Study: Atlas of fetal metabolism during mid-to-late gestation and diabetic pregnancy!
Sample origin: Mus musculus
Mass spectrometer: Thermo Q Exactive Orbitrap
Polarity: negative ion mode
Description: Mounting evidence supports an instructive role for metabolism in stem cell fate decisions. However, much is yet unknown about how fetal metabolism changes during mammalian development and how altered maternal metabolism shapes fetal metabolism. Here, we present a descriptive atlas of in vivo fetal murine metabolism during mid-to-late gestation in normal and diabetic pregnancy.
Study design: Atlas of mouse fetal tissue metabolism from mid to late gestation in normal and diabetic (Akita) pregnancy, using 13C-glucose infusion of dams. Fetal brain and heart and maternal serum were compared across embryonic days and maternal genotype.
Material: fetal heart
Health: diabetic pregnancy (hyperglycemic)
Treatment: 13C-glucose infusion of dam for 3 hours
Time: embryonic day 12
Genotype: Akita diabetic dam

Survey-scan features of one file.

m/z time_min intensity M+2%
194.905 22.97 1.1e5 -
173.957 22.97 7.6e4 -
189.131 22.97 5.6e4 -
174.954 22.97 5.2e4 -
148.951 22.97 4.2e4 -
336.868 22.97 4.1e4 -
272.019 22.97 3.3e4 -
248.165 22.97 2.6e4 -
117.927 22.97 2.0e4 -
195.905 22.97 1.9e4 -
436.826 22.97 1.7e4 -
272.883 22.97 1.6e4 -
499.149 22.97 1.5e4 -
133.991 22.97 1.4e4 -
520.809 22.97 1.4e4 -
356.001 22.97 1.3e4 -
94.955 22.97 1.2e4 -
124.039 22.97 1.2e4 -
234.921 22.97 1.2e4 -
154.946 23.03 1.1e5 -
182.938 23.03 9.0e4 -
235.181 23.03 8.6e4 -
232.924 23.03 8.6e4 -
247.181 23.03 6.4e4 -
134.972 23.03 4.9e4 -
278.187 23.03 3.7e4 -
194.939 23.03 3.4e4 -
184.989 23.03 2.7e4 -
160.076 23.03 2.3e4 -
133.065 23.03 2.2e4 -
208.934 23.03 1.9e4 -
327.985 23.03 1.5e4 -
236.165 23.03 1.5e4 -
127.947 23.03 1.4e4 -
393.956 23.03 1.2e4 -
233.924 23.03 1.2e4 -
329.288 23.03 1.1e4 -
182.972 23.08 7.7e4 -
235.953 23.08 5.5e4 -
182.930 23.08 4.5e4 -
233.191 23.08 3.5e4 -
248.973 23.08 3.3e4 -
105.935 23.08 3.1e4 -
632.172 23.08 2.5e4 -
163.112 23.08 2.1e4 -
167.118 23.08 1.7e4 -
167.081 23.08 1.4e4 -
219.139 23.08 1.2e4 -
484.879 23.08 1.2e4 -
182.898 23.14 5.9e4 -
184.937 23.14 3.4e4 -
182.945 23.14 3.2e4 -
116.933 23.14 2.5e4 -
123.901 23.14 2.4e4 -
184.893 23.14 1.9e4 -
166.046 23.14 1.6e4 -
158.911 23.14 1.5e4 -
310.902 23.14 1.5e4 -
160.911 23.14 1.5e4 -
219.210 23.14 1.1e4 -
120.044 23.19 3.1e4 -
94.989 23.19 2.5e4 -
398.872 23.19 2.1e4 -
313.931 23.19 1.7e4 -
183.031 23.25 6.2e4 -
182.979 23.25 3.3e4 -
182.946 23.25 2.7e4 -
319.899 23.25 1.4e4 -
101.980 23.25 1.1e4 -
182.957 23.31 8.5e4 -
182.955 23.31 8.4e4 -
420.854 23.31 1.5e4 -
436.857 23.31 1.1e4 -
96.984 23.37 1.9e4 -
94.976 23.37 1.4e4 -
414.875 23.37 1.3e4 -
94.982 23.43 1.5e4 -
182.988 23.49 1.1e5 -
411.089 23.49 3.6e4 -
182.996 23.49 3.6e4 -
184.932 23.49 3.5e4 -
94.969 23.49 2.3e4 -
224.930 23.49 1.4e4 -
306.003 23.49 1.1e4 -
358.880 23.61 3.4e4 -
114.935 23.68 5.3e4 -
139.006 23.68 4.3e4 -
167.053 23.68 1.7e4 -
166.060 23.74 1.8e4 -
166.046 23.74 1.7e4 -
126.904 23.79 1.1e4 -
183.030 23.85 4.6e4 -
184.937 23.85 4.4e4 -
139.937 23.85 2.3e4 -
182.942 23.85 2.2e4 -
182.927 23.85 2.0e4 -
136.947 23.85 1.5e4 -
338.895 23.85 1.4e4 -
137.939 23.91 1.5e5 -
182.971 23.91 8.2e4 -
396.025 23.91 2.3e4 -
166.061 23.91 1.7e4 -
182.930 23.97 3.6e4 -
182.979 23.97 3.5e4 -
183.027 24.04 4.7e4 -
94.969 24.04 2.1e4 -
327.180 24.04 1.1e4 -
335.902 24.10 2.0e4 -
182.938 24.22 9.5e4 -
379.909 24.28 2.0e4 -
239.129 24.28 1.1e4 -
182.955 24.34 8.7e4 -
79.956 24.34 3.1e4 -
440.872 24.34 2.2e4 -
169.086 24.34 1.6e4 -
94.976 24.34 1.2e4 -
184.995 24.34 1.2e4 -
94.983 24.34 1.1e4 -
182.936 24.40 1.1e5 -
336.898 24.40 7.2e4 -
166.029 24.40 2.3e4 -
94.969 24.40 2.1e4 -
439.875 24.40 1.2e4 -
241.072 24.40 1.2e4 -
183.029 24.46 6.0e4 -
106.040 24.46 2.4e4 -
109.039 24.46 1.3e4 -
166.046 24.52 2.1e4 -
260.918 24.52 1.5e4 -
480.864 24.52 1.2e4 -
263.947 24.52 1.1e4 -
184.952 24.58 3.1e4 -
402.887 24.58 1.7e4 -
235.133 24.58 1.1e4 -
381.905 24.58 1.1e4 -
184.967 24.64 7.5e4 -
184.987 24.64 3.9e4 -
257.924 24.64 3.8e4 -
302.928 24.64 2.8e4 -
324.910 24.64 1.5e4 -
182.971 24.70 8.3e4 -
182.930 24.70 4.2e4 -
242.961 24.70 4.2e4 -
182.974 24.70 3.7e4 -
184.989 24.70 3.6e4 -
216.964 24.70 1.4e4 -
471.009 24.70 1.1e4 -
184.944 24.70 1.1e4 -
184.926 24.76 1.3e4 -
184.978 24.76 1.1e4 -
184.967 24.82 5.7e4 -
301.931 24.82 1.6e4 -
380.905 24.88 3.6e4 -
184.952 24.88 2.8e4 -
79.956 24.95 3.4e4 -
182.895 24.95 2.9e4 -
166.065 24.95 2.2e4 -
133.065 24.95 1.2e4 -
213.015 24.95 1.1e4 -
172.141 24.95 1.1e4 -
312.145 24.95 1.1e4 -
167.053 25.00 2.3e4 -
169.086 25.00 1.4e4 -
182.898 25.12 6.0e4 -
95.004 25.30 1.2e4 -
221.081 25.36 1.1e4 -
79.956 25.42 2.9e4 -
166.031 25.42 2.3e4 -
185.027 25.48 3.0e4 -
184.951 25.48 2.8e4 -
169.122 25.48 1.5e4 -
183.028 25.54 7.2e4 -
169.086 25.54 1.3e4 -
182.996 25.59 4.1e4 -
182.988 25.77 1.0e5 -
169.086 25.77 1.3e4 -
184.933 25.83 3.5e4 -
167.053 25.83 2.3e4 -
182.955 26.01 8.1e4 -
182.945 26.01 2.6e4 -
182.899 26.18 6.4e4 -
182.942 26.18 1.7e4 -
94.970 26.18 1.3e4 -
194.905 26.18 1.1e4 -
182.938 26.24 1.0e5 -
185.029 26.24 1.3e4 -
183.030 26.30 5.3e4 -
167.052 26.30 2.0e4 -
169.086 26.30 1.4e4 -
166.039 26.36 1.1e4 -
79.956 26.53 3.4e4 -
184.937 26.59 2.5e4 -
166.046 26.59 2.5e4 -
182.995 26.82 3.4e4 -
167.053 26.88 2.4e4 -
184.990 27.17 2.7e4 -
167.053 27.17 2.3e4 -
169.086 27.23 1.1e4 -
184.952 27.35 3.1e4 -
182.942 27.35 1.7e4 -
166.076 27.41 2.8e4 -
183.030 27.47 6.5e4 -
